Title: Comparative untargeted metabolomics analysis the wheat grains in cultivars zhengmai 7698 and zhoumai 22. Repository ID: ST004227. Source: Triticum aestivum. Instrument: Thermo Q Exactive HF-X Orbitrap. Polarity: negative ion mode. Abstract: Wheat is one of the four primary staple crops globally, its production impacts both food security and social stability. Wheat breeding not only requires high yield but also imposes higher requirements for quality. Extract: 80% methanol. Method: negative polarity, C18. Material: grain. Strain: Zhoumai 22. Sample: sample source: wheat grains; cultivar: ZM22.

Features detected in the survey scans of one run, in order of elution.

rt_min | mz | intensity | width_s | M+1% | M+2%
0.53 | 388.8742 | 3.8e6 | 1 | - | -
0.53 | 326.9039 | 2.9e6 | 2 | - | -
0.53 | 146.9967 | 2.5e6 | 2 | - | -
0.53 | 456.8620 | 2.5e6 | 2 | - | -
0.53 | 134.0462 | 1.9e6 | 10 | - | -
0.53 | 394.8914 | 1.8e6 | 2 | - | -
0.53 | 372.9016 | 8.2e6 | 2 | 7 | 3
0.53 | 440.8891 | 4.5e6 | 2 | - | -
0.53 | 288.9367 | 3.8e6 | 2 | 19 | 17
0.53 | 378.9186 | 3.5e6 | 2 | - | -
0.53 | 132.9809 | 3.2e6 | 2 | - | -
0.53 | 502.8597 | 2.6e6 | 2 | 10 | -
0.53 | 508.8765 | 2.0e6 | 2 | - | -
0.53 | 570.8471 | 1.7e6 | 2 | - | -
0.53 | 308.9070 | 1.7e6 | 2 | - | -
0.53 | 322.8870 | 1.5e6 | 2 | - | -
0.54 | 310.9312 | 8.9e6 | 2 | 6 | -
0.54 | 152.9777 | 3.5e6 | 3 | - | -
0.54 | 248.9604 | 2.3e6 | 3 | - | -
0.54 | 150.9820 | 2.3e6 | 3 | - | -
0.54 | 228.9598 | 1.9e6 | 3 | - | -
0.54 | 122.0236 | 1.7e6 | 21 | - | -
0.54 | 192.9929 | 1.6e6 | 2 | - | -
0.54 | 230.9557 | 1.5e6 | 6 | - | -
0.54 | 191.0191 | 1.4e6 | 34 | - | -
0.54 | 115.9196 | 4.4e6 | 4 | - | -
0.54 | 178.9483 | 4.4e6 | 3 | - | -
0.54 | 206.9723 | 4.1e6 | 31 | 6 | -
0.54 | 434.8720 | 3.7e6 | 2 | 9 | 8
0.54 | 226.9658 | 1.4e6 | 3 | - | -
0.54 | 118.9652 | 1.4e6 | 3 | - | -
0.55 | 256.9551 | 2.6e6 | 6 | - | -
0.55 | 117.9275 | 2.2e6 | 4 | - | -
0.55 | 221.9466 | 2.9e6 | 5 | - | -
0.55 | 125.0233 | 2.9e6 | 21 | - | -
0.57 | 137.0234 | 6.2e6 | 18 | 7 | -
0.58 | 235.9259 | 8.0e6 | 5 | - | -
0.58 | 207.9307 | 5.3e6 | 5 | 3 | 3
0.58 | 239.9029 | 1.4e6 | 5 | - | -
0.68 | 198.9358 | 5.9e6 | 34 | - | -
0.68 | 161.0447 | 4.4e6 | 9 | - | -
0.77 | 134.8643 | 8.6e6 | 1 | - | -
0.77 | 132.8668 | 7.8e6 | 1 | - | -
0.80 | 134.8643 | 9.1e6 | 2 | - | -
0.82 | 132.8668 | 8.2e6 | 2 | - | -
0.82 | 134.8643 | 9.0e6 | 3 | - | -
0.86 | 132.8668 | 7.9e6 | 6 | - | -
0.87 | 161.0447 | 3.1e6 | 9 | - | -
0.89 | 134.8643 | 8.9e6 | 5 | - | -
0.95 | 134.8643 | 9.0e6 | 5 | - | -
0.95 | 132.8668 | 8.2e6 | 5 | - | -
0.96 | 116.9274 | 5.3e6 | 14 | - | -
1.03 | 132.8668 | 7.5e6 | 2 | - | -
1.07 | 132.8668 | 7.1e6 | 2 | - | -
1.09 | 162.8382 | 9.5e6 | 2 | - | -
1.09 | 148.9487 | 6.1e6 | 1 | - | -
1.09 | 164.8353 | 3.2e6 | 2 | - | -
1.09 | 170.8700 | 2.6e6 | 2 | - | -
1.09 | 126.8798 | 2.3e6 | 2 | - | -
1.09 | 255.8221 | 1.8e6 | 2 | - | -
1.09 | 257.8191 | 1.8e6 | 2 | - | -
1.09 | 114.9871 | 1.7e6 | 2 | - | -
1.09 | 219.8450 | 1.7e6 | 2 | - | -
1.09 | 172.8670 | 1.5e6 | 2 | - | -
1.09 | 128.8769 | 1.4e6 | 3 | - | -
1.09 | 265.8509 | 1.3e6 | 2 | - | -
1.10 | 163.8393 | 2.5e6 | 2 | - | -
1.10 | 165.8364 | 2.3e6 | 2 | - | -
1.10 | 294.9535 | 2.0e6 | 3 | 15 | -
1.10 | 170.8324 | 1.9e6 | 2 | - | -
1.10 | 215.8681 | 1.6e6 | 3 | - | -
1.10 | 115.9195 | 1.4e6 | 4 | - | -
1.11 | 275.9058 | 2.4e6 | 6 | 15 | -
1.11 | 408.9336 | 2.1e6 | 6 | 30 | 24
1.11 | 203.0042 | 1.3e6 | 7 | - | -
1.12 | 158.9869 | 1.9e6 | 5 | - | -
1.12 | 120.9536 | 1.7e6 | 7 | 16 | 47
1.13 | 340.9460 | 8.3e6 | 6 | - | -
1.13 | 322.9411 | 7.7e6 | 5 | 31 | 32
1.13 | 158.9852 | 2.2e6 | 6 | - | -
1.13 | 342.9430 | 2.0e6 | 6 | 22 | -
1.13 | 294.9459 | 1.9e6 | 5 | - | -
1.13 | 266.9246 | 1.7e6 | 5 | - | -
1.13 | 158.9889 | 1.6e6 | 3 | - | -
1.14 | 454.9266 | 5.1e6 | 5 | 43 | -
1.14 | 376.9096 | 2.7e6 | 5 | - | -
1.14 | 426.9317 | 2.2e6 | 5 | - | -
1.14 | 378.9071 | 2.2e6 | 5 | 35 | 31
1.14 | 586.9053 | 2.2e6 | 3 | - | -
1.14 | 360.9406 | 2.1e6 | 5 | 39 | 35
1.14 | 289.9489 | 1.5e6 | 6 | - | -
1.14 | 541.9155 | 1.5e6 | 4 | - | -
1.14 | 389.8865 | 1.4e6 | 5 | - | -
1.14 | 428.9303 | 1.4e6 | 5 | 33 | -
1.14 | 472.9243 | 6.2e6 | 5 | - | -
1.14 | 420.8894 | 4.4e6 | 5 | - | -
1.14 | 473.9255 | 3.6e6 | 5 | - | -
1.14 | 304.9081 | 2.4e6 | 6 | 33 | -
1.14 | 588.9035 | 2.2e6 | 4 | - | -
1.14 | 616.8986 | 2.0e6 | 3 | 56 | 33
1.14 | 614.8998 | 1.9e6 | 3 | - | -
1.14 | 542.9116 | 1.9e6 | 5 | 36 | 29
1.14 | 587.9064 | 1.8e6 | 3 | - | -
1.14 | 426.9184 | 1.6e6 | 5 | - | -
1.14 | 461.8665 | 1.5e6 | 5 | - | -
1.14 | 589.9039 | 1.5e6 | 3 | - | -
1.14 | 615.9015 | 1.4e6 | 3 | - | -
1.15 | 114.9873 | 8.2e6 | 6 | 13 | 13
1.15 | 306.9090 | 8.0e6 | 5 | - | -
1.15 | 421.8876 | 7.7e6 | 5 | - | -
1.15 | 516.8969 | 7.0e6 | 4 | 43 | 50
1.15 | 131.9833 | 5.2e6 | 6 | 12 | -
1.15 | 276.9536 | 5.0e6 | 5 | - | -
1.15 | 474.9217 | 4.7e6 | 5 | 43 | 29
1.15 | 308.9057 | 4.6e6 | 5 | - | -
1.15 | 422.8869 | 4.3e6 | 5 | - | -
1.15 | 423.8850 | 2.7e6 | 4 | - | -
1.15 | 192.9281 | 2.1e6 | 7 | - | -
1.15 | 540.9142 | 2.1e6 | 5 | - | -
1.15 | 358.9442 | 2.0e6 | 5 | - | -
1.15 | 418.8919 | 1.9e6 | 4 | 28 | -
1.15 | 535.8685 | 1.8e6 | 3 | - | -
1.15 | 534.8696 | 1.8e6 | 5 | - | -
1.15 | 437.8649 | 1.6e6 | 3 | 40 | -
1.15 | 536.8673 | 1.6e6 | 5 | - | -
1.15 | 507.8732 | 1.6e6 | 4 | - | -
1.16 | 193.9260 | 5.3e6 | 7 | 7 | -
1.16 | 297.8780 | 3.4e6 | 6 | - | -
1.16 | 470.9031 | 2.9e6 | 5 | 47 | 43
1.16 | 309.9040 | 2.9e6 | 5 | - | -
1.16 | 456.9243 | 2.5e6 | 5 | - | -
1.16 | 341.9473 | 2.4e6 | 6 | - | -
1.16 | 279.9117 | 1.8e6 | 5 | - | -
1.16 | 299.8750 | 1.5e6 | 6 | - | -
1.16 | 303.9119 | 1.5e6 | 5 | - | -
1.17 | 149.9358 | 1.9e6 | 7 | - | -
1.18 | 178.9770 | 9.7e6 | 2 | - | -
1.18 | 206.9721 | 7.5e6 | 3 | - | -
1.18 | 259.0785 | 7.0e6 | 3 | 12 | 13
1.18 | 356.9210 | 6.2e6 | 2 | 27 | 32
1.18 | 424.9077 | 5.8e6 | 2 | - | -
1.18 | 373.0588 | 3.5e6 | 2 | - | -
1.18 | 180.9725 | 3.4e6 | 4 | - | -
1.18 | 508.8707 | 2.3e6 | 4 | - | -
1.18 | 538.8887 | 1.9e6 | 2 | - | -
1.18 | 486.8786 | 1.8e6 | 2 | - | -
1.19 | 442.8793 | 9.0e6 | 2 | 24 | -
1.19 | 310.9273 | 7.3e6 | 2 | - | -
1.19 | 258.9173 | 2.7e6 | 3 | - | -
1.19 | 525.8442 | 2.3e6 | 2 | - | -
1.19 | 399.0460 | 1.6e6 | 3 | - | -
1.19 | 222.0367 | 1.4e6 | 2 | - | -
1.20 | 494.8242 | 8.2e6 | 3 | - | -
1.20 | 578.7857 | 7.5e6 | 2 | 21 | 44
1.20 | 496.8220 | 3.7e6 | 4 | - | -
1.20 | 646.7735 | 3.0e6 | 2 | - | -
1.20 | 478.8501 | 2.6e6 | 2 | - | -
1.20 | 445.8107 | 2.5e6 | 3 | - | -
1.20 | 426.8400 | 2.5e6 | 3 | - | -
1.20 | 562.8116 | 2.4e6 | 2 | - | -
1.20 | 342.8785 | 2.3e6 | 3 | - | -
1.20 | 730.7353 | 2.1e6 | 2 | - | -
1.20 | 414.8579 | 1.9e6 | 3 | - | -
1.20 | 361.8495 | 1.8e6 | 3 | - | -
1.20 | 510.8013 | 1.4e6 | 2 | - | -
1.21 | 662.7474 | 7.3e6 | 2 | 19 | 62
1.21 | 746.7090 | 5.4e6 | 2 | 26 | 66
1.21 | 830.6703 | 3.9e6 | 2 | 33 | 74
1.21 | 196.9463 | 2.7e6 | 4 | - | -
1.21 | 914.6324 | 2.6e6 | 2 | - | -
1.21 | 145.0972 | 2.4e6 | 4 | - | -
1.21 | 916.6304 | 2.1e6 | 2 | - | -
1.21 | 998.5936 | 1.7e6 | 2 | - | -
1.21 | 852.6641 | 1.6e6 | 3 | - | -
1.21 | 516.8183 | 1.6e6 | 3 | - | -
1.21 | 348.8957 | 1.4e6 | 3 | - | -
1.21 | 432.8573 | 1.4e6 | 3 | - | -
1.22 | 868.6384 | 9.4e6 | 2 | 21 | 61
1.22 | 1052.5343 | 6.8e6 | 2 | 46 | 98
1.22 | 804.6478 | 5.8e6 | 3 | - | -
1.22 | 952.5994 | 5.2e6 | 2 | 39 | 85
1.22 | 888.6096 | 5.2e6 | 3 | - | -
1.22 | 1138.4937 | 4.9e6 | 2 | - | -
1.22 | 720.6861 | 4.9e6 | 3 | - | -
1.22 | 636.7244 | 4.5e6 | 3 | - | -
1.22 | 843.6304 | 4.1e6 | 2 | - | -
1.22 | 1136.4946 | 3.9e6 | 2 | - | -
1.22 | 1038.5592 | 3.9e6 | 2 | - | -
1.22 | 552.7631 | 3.8e6 | 3 | - | -
1.22 | 972.5707 | 3.8e6 | 2 | - | -
1.22 | 1036.5610 | 3.4e6 | 2 | - | -
1.22 | 759.6695 | 3.3e6 | 2 | 66 | -
1.22 | 793.6634 | 3.1e6 | 2 | - | -
1.22 | 842.6313 | 3.1e6 | 2 | - | -
1.22 | 1222.4538 | 3.0e6 | 2 | - | -
1.22 | 1122.5206 | 2.7e6 | 2 | - | -
1.22 | 1056.5318 | 2.7e6 | 2 | - | -
1.22 | 758.6707 | 2.6e6 | 3 | - | -
1.22 | 1120.5213 | 2.6e6 | 2 | - | -
1.22 | 919.6041 | 2.6e6 | 2 | - | -
1.22 | 792.6641 | 2.5e6 | 2 | - | -
1.22 | 877.6252 | 2.5e6 | 2 | - | -
1.22 | 835.6430 | 2.4e6 | 2 | - | -
1.22 | 1220.4554 | 2.2e6 | 2 | - | -
1.22 | 751.6817 | 1.9e6 | 2 | 66 | -
1.22 | 1140.4921 | 1.9e6 | 2 | - | -
1.22 | 600.7804 | 1.9e6 | 3 | - | -
1.22 | 684.7418 | 1.8e6 | 3 | - | -
1.22 | 768.7037 | 1.7e6 | 3 | - | -
1.22 | 1204.4818 | 1.7e6 | 2 | - | -
1.22 | 1004.5644 | 1.7e6 | 2 | - | -
1.22 | 872.6383 | 1.6e6 | 2 | - | -
1.22 | 238.0233 | 1.5e6 | 4 | - | -
1.22 | 788.6760 | 1.5e6 | 2 | - | -
1.22 | 918.6048 | 1.5e6 | 2 | - | -
1.22 | 704.7123 | 1.4e6 | 2 | - | -
1.22 | 709.7018 | 1.3e6 | 2 | - | -
1.23 | 468.8012 | 2.8e6 | 3 | - | -
1.23 | 384.8393 | 2.4e6 | 3 | - | -
1.23 | 760.8342 | 1.7e6 | 2 | - | -
1.23 | 282.9062 | 1.6e6 | 3 | - | -
1.23 | 192.0174 | 1.5e6 | 3 | - | -
1.24 | 622.6993 | 8.3e6 | 2 | - | -
1.24 | 118.9294 | 7.6e6 | 2 | - | -
1.24 | 706.6605 | 7.5e6 | 2 | - | -
1.24 | 708.6590 | 7.2e6 | 2 | - | -
1.24 | 624.6970 | 7.0e6 | 2 | - | -
1.24 | 792.6210 | 6.6e6 | 2 | - | -
1.24 | 790.6217 | 5.3e6 | 2 | - | -
1.24 | 876.5824 | 4.7e6 | 2 | - | -
1.24 | 874.5822 | 3.7e6 | 3 | - | -
1.24 | 424.9887 | 3.5e6 | 2 | - | -
1.24 | 508.9498 | 3.1e6 | 3 | - | -
1.24 | 386.8099 | 3.0e6 | 2 | - | -
1.24 | 470.7712 | 2.9e6 | 2 | - | -
1.24 | 555.0373 | 2.7e6 | 2 | - | -
1.24 | 592.9116 | 2.3e6 | 2 | - | -
1.24 | 341.0272 | 2.3e6 | 2 | - | -
1.24 | 676.8728 | 2.2e6 | 2 | - | -
1.24 | 554.7328 | 1.9e6 | 2 | - | -
1.24 | 692.6850 | 1.7e6 | 3 | - | -
1.24 | 638.9992 | 1.6e6 | 2 | - | -
1.25 | 538.7380 | 9.6e6 | 2 | - | -
1.25 | 288.8511 | 9.4e6 | 2 | - | -
1.25 | 540.7358 | 7.7e6 | 2 | - | -
1.25 | 257.0658 | 7.5e6 | 3 | - | -
1.25 | 456.7742 | 7.2e6 | 2 | - | -
1.25 | 343.1137 | 3.4e6 | 3 | - | -
1.25 | 202.8916 | 3.1e6 | 2 | - | -
1.25 | 522.7641 | 2.3e6 | 2 | - | -
1.26 | 120.9267 | 7.9e6 | 2 | - | -
1.26 | 461.0474 | 6.3e6 | 2 | - | -
1.26 | 247.0367 | 5.5e6 | 3 | - | -
1.26 | 180.9303 | 4.6e6 | 3 | - | -
1.26 | 438.8027 | 2.6e6 | 2 | - | -
1.26 | 463.0444 | 2.6e6 | 2 | - | -
1.26 | 249.0341 | 2.3e6 | 4 | - | -
1.27 | 301.0556 | 4.3e6 | 2 | - | -
1.27 | 534.9797 | 1.4e6 | 3 | - | -
1.27 | 394.6969 | 9.1e6 | 3 | - | -
1.27 | 112.8948 | 8.6e6 | 3 | - | -
1.27 | 336.6914 | 7.2e6 | 2 | - | -
1.27 | 473.1623 | 7.1e6 | 3 | - | -
1.27 | 260.7613 | 6.6e6 | 3 | - | -
1.27 | 256.7669 | 6.6e6 | 3 | - | -
1.27 | 428.7737 | 5.9e6 | 3 | - | -
1.27 | 354.8411 | 5.7e6 | 3 | - | -
1.27 | 352.8438 | 5.7e6 | 3 | - | -
1.27 | 278.9112 | 5.6e6 | 3 | - | -
1.27 | 396.6941 | 5.4e6 | 2 | - | -
1.27 | 184.8308 | 5.0e6 | 3 | - | -
1.27 | 392.6998 | 4.9e6 | 2 | - | -
1.27 | 189.0042 | 4.7e6 | 3 | - | -
1.27 | 182.8336 | 4.6e6 | 3 | - | -
1.27 | 468.6297 | 4.4e6 | 2 | - | -
1.27 | 502.7064 | 4.1e6 | 2 | - | -
1.27 | 430.7708 | 3.5e6 | 3 | - | -
1.27 | 504.7038 | 3.5e6 | 2 | - | -
1.27 | 316.7228 | 3.4e6 | 2 | - | -
1.27 | 674.8134 | 3.3e6 | 2 | - | -
1.27 | 426.7763 | 3.2e6 | 2 | - | -
1.27 | 432.6532 | 3.2e6 | 3 | - | -
1.27 | 356.8384 | 2.8e6 | 3 | - | -
1.27 | 209.0806 | 2.5e6 | 3 | - | -
1.27 | 318.7198 | 2.4e6 | 2 | - | -
1.27 | 414.8443 | 2.4e6 | 3 | - | -
1.27 | 578.6363 | 2.4e6 | 2 | - | -
1.27 | 576.6392 | 2.3e6 | 2 | - | -
1.27 | 245.0339 | 2.2e6 | 4 | - | -
1.27 | 186.8282 | 2.0e6 | 2 | - | -
1.27 | 434.6506 | 1.9e6 | 2 | - | -
1.27 | 320.9702 | 1.9e6 | 3 | - | -
1.27 | 376.9548 | 1.8e6 | 3 | - | -
1.27 | 506.7011 | 1.7e6 | 2 | - | -
1.27 | 322.9666 | 1.6e6 | 2 | - | -
1.27 | 356.9463 | 1.6e6 | 2 | - | -
1.27 | 191.0013 | 1.5e6 | 3 | - | -
1.27 | 432.7687 | 1.3e6 | 2 | - | -
1.27 | 156.0769 | 1.3e6 | 4 | - | -
1.28 | 320.7643 | 8.6e6 | 3 | - | -
1.28 | 167.0220 | 7.8e6 | 3 | - | -
1.28 | 318.7671 | 7.5e6 | 3 | - | -
1.28 | 266.9789 | 7.1e6 | 3 | - | -
1.28 | 586.9510 | 6.2e6 | 3 | - | -
1.28 | 600.8809 | 6.0e6 | 2 | - | -
1.28 | 243.9184 | 5.4e6 | 3 | - | -
1.28 | 528.9450 | 5.2e6 | 2 | - | -
1.28 | 455.0121 | 4.9e6 | 3 | - | -
1.28 | 244.8344 | 4.9e6 | 3 | - | -
1.28 | 588.9482 | 4.8e6 | 2 | - | -
1.28 | 322.7616 | 4.1e6 | 2 | - | -
1.28 | 602.8783 | 4.0e6 | 2 | - | -
1.28 | 598.8833 | 3.8e6 | 2 | - | -
1.28 | 158.8457 | 3.7e6 | 3 | - | -
1.28 | 246.8316 | 3.6e6 | 3 | - | -
1.28 | 662.8816 | 3.3e6 | 2 | - | -
1.28 | 287.9811 | 3.1e6 | 3 | - | -
1.28 | 380.7673 | 3.1e6 | 3 | - | -
1.28 | 194.0664 | 3.0e6 | 4 | - | -
1.28 | 306.8349 | 3.0e6 | 3 | - | -
1.28 | 382.7645 | 3.0e6 | 3 | - | -
1.28 | 456.6970 | 2.9e6 | 2 | - | -
1.28 | 416.8412 | 2.7e6 | 3 | - | -
1.28 | 169.0191 | 2.7e6 | 3 | - | -
1.28 | 245.9157 | 2.6e6 | 3 | - | -
1.28 | 319.8484 | 2.6e6 | 2 | - | -
1.28 | 317.8510 | 2.5e6 | 3 | - | -
1.28 | 454.7001 | 2.4e6 | 2 | - | -
1.28 | 660.8839 | 2.3e6 | 2 | - | -
1.28 | 379.8516 | 1.9e6 | 2 | - | -
1.28 | 393.7810 | 1.9e6 | 2 | - | -
1.28 | 398.6918 | 1.7e6 | 2 | - | -
1.28 | 305.9187 | 1.7e6 | 2 | - | -
1.28 | 648.9513 | 1.7e6 | 2 | - | -
1.28 | 132.8667 | 1.6e6 | 3 | - | -
1.28 | 340.9113 | 1.5e6 | 2 | - | -
1.28 | 308.8320 | 1.5e6 | 2 | - | -
1.28 | 604.8758 | 1.3e6 | 2 | - | -
1.29 | 513.0181 | 9.7e6 | 4 | 14 | 46
1.29 | 132.9451 | 8.6e6 | 4 | - | -
1.29 | 205.9622 | 6.2e6 | 3 | - | -
1.29 | 267.9629 | 3.8e6 | 3 | - | -
1.29 | 136.8905 | 3.7e6 | 3 | - | -
1.29 | 134.9422 | 3.2e6 | 3 | - | -
1.29 | 207.9594 | 2.6e6 | 3 | - | -
1.29 | 218.9939 | 2.6e6 | 3 | - | -
1.29 | 169.9852 | 2.0e6 | 3 | - | -
1.29 | 166.8322 | 1.9e6 | 3 | - | -
1.29 | 207.8361 | 1.8e6 | 3 | - | -
1.29 | 513.8699 | 1.7e6 | 2 | - | -
1.29 | 368.8350 | 1.7e6 | 3 | - | -
1.29 | 229.0227 | 1.7e6 | 3 | - | -
1.29 | 303.0234 | 1.5e6 | 2 | - | -
1.29 | 140.0107 | 1.3e6 | 3 | - | -
1.29 | 134.8640 | 1.3e6 | 2 | - | -
1.29 | 289.9783 | 1.3e6 | 3 | - | -
1.30 | 232.9020 | 9.7e6 | 4 | - | -
1.30 | 124.0062 | 8.6e6 | 4 | - | -
1.30 | 277.0692 | 6.5e6 | 3 | - | -
1.30 | 193.8149 | 5.4e6 | 3 | - | -
1.30 | 271.1035 | 4.9e6 | 4 | - | -
1.30 | 283.0671 | 3.7e6 | 4 | - | -
1.30 | 154.9272 | 3.5e6 | 4 | - | -
1.30 | 441.9344 | 3.4e6 | 3 | - | -
1.30 | 231.0272 | 3.2e6 | 4 | - | -
1.30 | 220.0320 | 3.1e6 | 3 | - | -
1.30 | 127.0501 | 3.0e6 | 4 | - | -
1.30 | 501.9378 | 2.9e6 | 3 | - | -
1.30 | 280.0354 | 2.9e6 | 3 | - | -
1.30 | 439.9372 | 2.7e6 | 3 | - | -
1.30 | 575.0185 | 2.5e6 | 3 | - | -
1.30 | 515.8670 | 2.5e6 | 3 | - | -
1.30 | 279.0663 | 2.3e6 | 3 | - | -
1.30 | 503.9348 | 2.3e6 | 3 | - | -
1.30 | 259.0222 | 2.1e6 | 5 | - | -
1.30 | 349.9814 | 1.9e6 | 3 | - | -
1.30 | 205.8391 | 1.8e6 | 3 | - | -
1.30 | 317.0546 | 1.6e6 | 4 | - | -
1.30 | 155.8646 | 1.6e6 | 3 | - | -
1.30 | 577.8671 | 1.6e6 | 2 | - | -
1.30 | 770.1207 | 1.3e6 | 2 | - | -
1.31 | 171.0055 | 6.0e6 | 4 | - | -
1.31 | 219.9779 | 5.9e6 | 2 | - | -
1.31 | 355.0880 | 5.9e6 | 5 | 18 | -
1.31 | 366.0045 | 5.3e6 | 3 | - | -
1.31 | 174.0449 | 4.8e6 | 2 | - | -
1.31 | 184.0010 | 4.7e6 | 2 | - | -
1.31 | 257.9341 | 4.4e6 | 2 | - | -
1.31 | 300.0488 | 4.2e6 | 4 | - | -
1.31 | 176.0419 | 3.9e6 | 2 | - | -
1.31 | 428.0047 | 3.7e6 | 3 | - | -
1.31 | 367.0646 | 3.6e6 | 3 | - | -
1.31 | 268.9835 | 3.6e6 | 3 | - | -
1.31 | 247.0587 | 3.6e6 | 3 | - | -
1.31 | 368.0018 | 3.5e6 | 3 | - | -
1.31 | 389.1328 | 3.5e6 | 2 | - | -
1.31 | 110.9840 | 3.4e6 | 3 | - | -
1.31 | 261.0380 | 3.4e6 | 4 | - | -
1.31 | 176.9351 | 3.2e6 | 3 | - | -
1.31 | 281.9783 | 3.0e6 | 2 | - | -
